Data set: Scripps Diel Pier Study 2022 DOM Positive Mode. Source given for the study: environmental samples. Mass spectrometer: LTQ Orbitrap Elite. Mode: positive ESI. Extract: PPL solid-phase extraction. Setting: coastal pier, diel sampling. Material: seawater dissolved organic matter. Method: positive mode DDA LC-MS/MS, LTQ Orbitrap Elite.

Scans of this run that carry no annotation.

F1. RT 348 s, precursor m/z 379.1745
379.177;100
347.160;11
347.119;9
221.117;9
140.143;8
361.248;7
333.174;7
319.161;5
286.176;5
311.233;4
175.108;4
290.134;4
323.164;3
182.847;3
74.924;3
144.097;3
201.126;3
351.126;3
90.105;3
202.786;3
143.936;3

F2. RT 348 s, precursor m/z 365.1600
333.147;100
305.153;80
305.118;73
323.129;71
317.059;61
323.165;45
316.910;44
337.148;44
270.771;42
57.935;42
337.183;41
225.901;40
229.119;39
337.219;39
149.059;39
133.152;38
100.075;37
196.929;37
287.140;36
141.122;36
247.768;35
319.170;35
159.080;35
67.950;33

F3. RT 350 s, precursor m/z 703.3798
703.379;100
615.361;25
190.122;21
248.127;14
220.133;10
533.288;3
307.164;2
363.976;1
263.094;1
333.078;1
186.152;1
510.298;1
479.669;1
135.907;1
156.038;1
465.234;1
364.021;1
144.960;1
240.208;1
341.910;1
79.032;1

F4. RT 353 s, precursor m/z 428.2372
410.226;100
428.242;16
333.134;6
365.161;6
396.161;4
135.044;4
351.143;4
393.156;3
347.111;3
236.163;3
410.172;3
347.150;3
163.075;2

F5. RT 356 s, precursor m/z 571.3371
527.346;100
509.335;19
450.299;9
553.240;9
318.242;8
468.310;7
485.336;7
571.335;7
196.132;6
178.122;5
300.234;4
250.180;3
535.239;3
150.091;3
432.292;3
150.127;2
133.101;2
168.102;2
527.279;2
236.149;2

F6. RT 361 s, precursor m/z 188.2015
168.057;100
140.062;36
163.054;9
139.054;5
166.041;5
164.061;4
184.052;4
156.057;3
176.062;3
185.039;3
182.074;3

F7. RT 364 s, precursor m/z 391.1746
391.179;100
383.998;7
163.087;6
331.164;5
359.121;5
347.231;4
331.128;4
288.067;3
285.119;3
97.983;2
221.082;2
317.151;2
216.224;2
341.138;2
359.159;2
105.126;2
293.844;2
194.975;2
117.017;2
325.700;2
217.985;2
180.973;2
65.001;2

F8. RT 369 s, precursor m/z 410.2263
410.226;100
154.086;1
164.106;1
372.252;1
373.256;1
208.133;1
310.173;1
236.164;1

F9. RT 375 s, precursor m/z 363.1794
303.130;100
214.158;96
263.053;91
331.122;72
345.174;71
147.080;66
215.164;54
303.164;47
285.113;41
285.150;41
289.119;40
201.091;36
257.119;36
321.149;36
177.092;35
327.162;34
299.164;34
261.114;33
331.163;33
335.166;32
215.109;31
257.154;30
137.060;29
217.124;28
313.147;28
175.113;27
345.134;27
275.128;25
271.133;24
211.111;22
301.146;21
293.155;21
327.126;21
319.099;21
173.134;20

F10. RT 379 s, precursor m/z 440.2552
408.229;100
431.997;15
345.132;13
348.145;11
433.007;7
422.168;7
408.166;6
206.911;6
60.933;6
373.161;6
51.936;6
242.193;6
320.706;6
112.992;6
252.861;6
189.123;6
139.181;6
73.089;5
53.043;5
146.069;5
69.988;5

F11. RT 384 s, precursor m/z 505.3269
487.315;100
505.330;85
469.304;10
389.279;9

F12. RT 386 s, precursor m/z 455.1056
422.168;100
423.173;42
147.080;36
227.006;31
398.171;19
357.199;13
335.694;13
228.882;12
453.375;12
251.140;12
57.076;11
145.101;11
266.058;11
82.011;11
136.959;11

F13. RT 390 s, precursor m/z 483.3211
483.320;100
466.313;57
467.316;44
418.700;7
168.951;6
226.847;6
129.956;6
459.051;6
241.230;6
104.126;6
286.920;6

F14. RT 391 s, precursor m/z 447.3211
447.323;100
429.310;24
184.133;11
145.133;6
170.117;5
210.148;4
203.142;3
430.298;2
161.132;2
226.144;2
114.091;2
208.133;1
374.271;1
205.158;1
228.159;1
387.147;1
260.200;1
74.060;1
121.101;1
138.091;1
433.002;1
224.165;1
145.100;1
150.127;1
93.070;1
238.180;1
182.117;1
256.760;1
147.117;1
132.084;1
133.101;1

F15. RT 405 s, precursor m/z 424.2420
424.242;100
310.174;2
164.106;1
386.268;1
168.101;1
309.179;1
387.270;1
222.148;1
394.229;1
159.114;1
250.179;1

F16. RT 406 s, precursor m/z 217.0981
217.097;100
175.086;29
203.081;13
189.090;1
157.101;1
171.116;1
189.127;1
199.111;1
159.092;1

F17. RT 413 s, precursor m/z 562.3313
562.331;100
544.321;19
488.294;14
543.324;8
156.101;7
526.310;6
487.300;5
545.323;5
489.295;3
525.314;3
470.283;3
157.105;1
527.313;1
508.297;1
469.289;1
452.274;1
486.294;1
154.121;1
458.203;1
102.054;1

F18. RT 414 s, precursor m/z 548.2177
182.117;100
122.096;33
210.148;15
488.196;7
164.107;6
351.158;5
136.112;4
419.303;3
61.011;2
273.902;2
193.862;2
208.253;2
123.861;2
280.830;2

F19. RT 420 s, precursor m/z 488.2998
488.295;100
470.288;49
110.096;29
414.299;21
470.225;5
150.127;3
156.101;3
480.002;2
330.243;2
460.305;2
348.252;1
452.278;1

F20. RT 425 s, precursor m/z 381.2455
381.246;100
331.855;20
92.950;16
263.766;15
65.065;14
79.872;14
376.150;14
91.016;14
358.259;14
154.831;13
54.081;12
84.099;12
58.058;11

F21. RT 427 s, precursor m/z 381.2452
381.244;100
177.126;13
315.232;6
205.159;6
161.133;6
121.101;5
139.112;5
197.153;5
333.243;4
159.117;4
215.089;4
172.004;3
311.026;3
324.346;3
68.053;3
166.795;3
61.937;3
76.896;3
81.000;3

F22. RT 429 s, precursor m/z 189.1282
189.127;100
174.104;1
161.096;1

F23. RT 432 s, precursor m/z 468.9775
468.977;100
174.067;12
169.013;6
175.075;5
186.016;2
342.073;1
326.950;1
300.971;1
176.078;1
324.062;1

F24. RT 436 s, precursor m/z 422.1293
422.128;100
380.107;83
390.218;48
138.091;4
149.132;4
98.059;3
252.194;3
336.091;3
107.085;3
123.116;3
156.101;2
121.100;2
112.075;2
294.070;2

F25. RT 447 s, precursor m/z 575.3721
540.207;100
352.098;94
540.345;61
318.138;45
255.139;44
63.915;34
558.162;34
207.171;31
81.941;30
98.910;29
232.786;28
305.251;28
102.849;28
340.063;28
193.062;27
400.042;27
308.094;27
279.848;27
299.081;26
214.040;25
147.117;25

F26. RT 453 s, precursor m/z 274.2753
274.274;100
256.263;1
106.086;1

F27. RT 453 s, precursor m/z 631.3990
631.394;100
613.384;20
194.118;19
104.107;18
176.107;17
595.379;17
192.103;16
259.146;14
245.133;12
121.101;11
221.132;10
273.165;10
382.242;9
429.017;9
333.224;9
133.101;7
233.134;7
422.263;7
299.180;7
548.144;7
249.165;7
222.052;6
371.158;6
399.377;6
159.080;6
183.141;6
173.097;6
171.117;6
466.704;6
125.860;6
167.107;6
84.926;5
66.057;5

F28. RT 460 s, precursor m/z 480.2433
480.248;100
462.321;14
416.316;12
462.231;11
171.117;9
121.028;9
444.273;8
107.085;8
133.101;7
467.916;7
434.206;7
426.260;7
448.245;7
217.124;7
152.033;6
434.355;6
213.914;6
294.709;6
223.133;6
182.154;6
74.106;6
365.249;6
72.042;6
112.112;6
373.935;6
61.892;5
60.965;5

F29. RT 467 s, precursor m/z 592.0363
372.148;100
592.035;58
374.145;39
258.125;25
454.073;9
574.024;8
354.138;6
429.992;5
260.121;4
411.981;4
96.080;4
556.071;3
452.073;3
240.114;3
336.168;3
110.096;3
336.129;3
538.050;2
330.056;2
356.137;2
372.114;2
210.104;2

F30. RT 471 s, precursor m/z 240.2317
240.231;100
183.174;1

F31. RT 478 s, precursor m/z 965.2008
557.109;100
561.104;74
427.082;51
431.078;51
687.135;42
413.067;41
543.093;33
301.053;28
965.188;22
691.134;20
283.042;17
297.056;16
817.162;16
61.901;6
215.105;5
673.134;4
145.851;4
294.326;4
407.393;4
147.116;4
756.258;4
374.706;4
521.619;4
300.333;3
63.999;3

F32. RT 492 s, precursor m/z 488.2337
488.232;100
384.229;34
470.221;11
366.218;10
156.101;5
480.004;2
130.122;1
414.192;1
400.112;1
267.210;1
103.936;1

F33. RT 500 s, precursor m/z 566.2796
566.273;100
405.261;20
533.200;17
184.073;16
548.396;16
133.102;12
229.762;12
109.953;11
387.869;11
384.379;11
249.148;11
247.761;11
488.283;10
429.108;10
222.151;10
450.778;10
71.924;10
168.079;10
261.125;10
75.895;9

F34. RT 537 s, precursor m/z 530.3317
432.346;100
450.320;11
527.998;11
270.205;11
132.064;8
498.253;6
184.072;6
271.208;5
109.100;5
133.100;3
123.079;3
321.721;3
497.253;3
115.075;3
183.101;3
500.816;3
81.069;3
140.053;3
173.094;3
65.913;3
269.003;3
201.127;3
107.085;3
191.861;3
82.949;3

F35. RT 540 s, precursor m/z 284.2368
284.236;100
264.056;1
268.052;1
269.131;1
256.139;1
269.095;1
210.136;1

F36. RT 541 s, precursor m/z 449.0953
393.031;100
431.998;93
107.085;90
93.069;75
81.069;71
95.085;65
339.159;62
431.223;62
353.177;60
151.111;59
189.090;57
161.096;56
121.065;56
135.080;55
433.003;55
187.111;53
241.122;51
171.115;50
197.095;50
203.107;49
273.148;49
195.102;44
175.112;43
237.128;42
271.131;40
121.027;40
112.112;40
213.126;40
336.968;40
241.158;39
263.142;39
144.102;39
353.133;38
151.074;37
251.144;37
123.929;37

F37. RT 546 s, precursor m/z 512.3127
512.312;100
476.335;98
373.272;12
254.114;6
56.924;5
52.926;5
200.128;4
100.111;4
476.278;3
476.250;3
97.064;2

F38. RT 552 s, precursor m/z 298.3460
298.346;100
298.076;36
298.131;2
297.297;2
298.320;2
298.304;1
298.285;1

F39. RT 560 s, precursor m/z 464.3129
464.313;100
428.336;93
325.272;14
200.123;3
254.110;3
455.997;3

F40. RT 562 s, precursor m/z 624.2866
526.310;100
525.315;81
624.284;36
508.300;15
507.305;10
606.275;8
605.278;5
490.288;4
434.263;3
156.106;3
527.313;3
588.265;3
524.312;3
489.291;2
397.218;2
433.270;2
